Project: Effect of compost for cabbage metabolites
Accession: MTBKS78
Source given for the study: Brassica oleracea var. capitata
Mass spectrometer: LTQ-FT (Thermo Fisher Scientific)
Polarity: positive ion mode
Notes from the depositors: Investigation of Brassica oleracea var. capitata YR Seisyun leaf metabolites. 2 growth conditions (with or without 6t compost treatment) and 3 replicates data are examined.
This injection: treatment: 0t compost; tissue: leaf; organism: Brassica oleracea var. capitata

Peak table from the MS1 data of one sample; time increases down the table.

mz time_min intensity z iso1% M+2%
579.270 0.43 1.7e4 - - -
153.998 0.43 1.6e4 1 19 49
534.937 0.43 1.4e4 - - -
376.029 0.43 1.4e4 - - -
310.994 0.43 1.3e4 - - -
1495.777 0.43 1.3e4 - - -
1120.729 0.43 1.2e4 - - -
405.452 0.43 1.2e4 - - -
611.263 0.43 1.2e4 - - -
154.001 0.43 1.2e4 - - -
1080.217 0.43 9.9e3 3 218 -
611.277 0.43 8.5e3 - - -
550.852 0.43 8.3e3 - - -
818.871 0.43 8.3e3 - - -
154.997 0.43 8.2e3 - - -
608.266 0.43 8.0e3 - - -
1125.543 0.47 1.0e4 - - -
308.004 0.52 4.1e4 - - -
377.041 0.52 1.5e4 - - -
540.612 0.65 3.2e4 - - -
818.397 0.65 1.3e4 - - -
610.274 0.74 1.3e4 - - -
377.041 0.82 9.8e3 - - -
311.001 0.85 3.9e4 - - -
810.340 0.85 1.3e4 - - -
265.954 0.87 2.4e4 - - -
308.007 0.87 9.7e3 - - -
378.035 1.02 4.5e4 - - -
311.001 1.05 3.2e4 - - -
641.271 1.17 1.8e4 - - -
377.041 1.17 1.5e4 - - -
154.001 1.17 1.3e4 - - -
153.999 1.17 9.9e3 - - -
540.612 1.19 4.9e4 3 55 -
267.951 1.19 4.7e4 - - -
235.179 1.19 4.5e4 - - -
1360.761 1.19 3.1e4 1 122 39
609.238 1.19 2.9e4 - - -
405.196 1.19 2.8e4 - - -
1362.265 1.19 2.4e4 - - -
312.998 1.19 2.3e4 - - -
812.421 1.19 2.1e4 - - -
834.409 1.19 1.9e4 2 78 -
405.447 1.19 1.8e4 - - -
405.209 1.19 1.6e4 - - -
612.289 1.19 1.5e4 - - -
1080.554 1.19 1.3e4 - - -
405.460 1.19 1.3e4 - - -
1116.057 1.19 1.3e4 - - -
570.325 1.19 1.3e4 - - -
405.201 1.19 1.3e4 - - -
551.352 1.19 1.3e4 - - -
154.000 1.19 1.1e4 - - -
269.948 1.19 1.1e4 - - -
1495.778 1.19 9.5e3 - - -
818.897 1.19 9.2e3 - - -
1102.635 1.19 8.9e3 - - -
267.949 1.19 8.9e3 - - -
405.205 1.19 8.1e3 - - -
154.997 1.19 8.1e3 - - -
154.999 1.19 7.9e3 - - -
236.184 1.21 3.1e4 - - -
405.450 1.27 1.4e4 - - -
236.182 1.27 1.3e4 - - -
153.998 1.27 1.1e4 - - -
265.952 1.27 9.5e3 - - -
265.954 1.29 4.1e4 - - -
304.642 1.32 4.0e4 - - -
304.642 1.44 3.7e4 - - -
540.612 1.46 4.3e4 3 66 -
812.421 1.46 2.8e4 - - -
610.274 1.46 2.4e4 1 16 -
377.041 1.46 1.3e4 - - -
811.877 1.46 1.2e4 - - -
154.000 1.46 1.2e4 - - -
405.460 1.46 1.2e4 - - -
1080.889 1.46 1.1e4 - - -
551.352 1.46 1.1e4 - - -
534.936 1.46 1.1e4 - - -
153.999 1.46 1.0e4 - - -
818.898 1.46 1.0e4 - - -
657.266 1.46 9.5e3 - - -
405.698 1.46 9.5e3 - - -
829.390 1.46 9.3e3 - - -
562.345 1.46 8.5e3 - - -
236.184 1.54 3.2e4 - - -
267.952 1.59 1.4e4 - - -
304.642 1.69 5.0e4 - - -
267.951 1.69 4.8e4 - - -
236.184 1.69 4.6e4 - - -
1360.763 1.69 4.2e4 - - -
1101.632 1.69 2.3e4 - - -
154.000 1.69 1.8e4 - - -
541.281 1.69 1.5e4 - - -
1120.731 1.69 1.0e4 - - -
610.241 1.69 9.4e3 - - -
154.998 1.69 8.9e3 - - -
1114.554 1.81 2.4e4 1 86 -
405.451 1.83 1.5e4 - - -
308.997 1.83 9.3e3 - - -
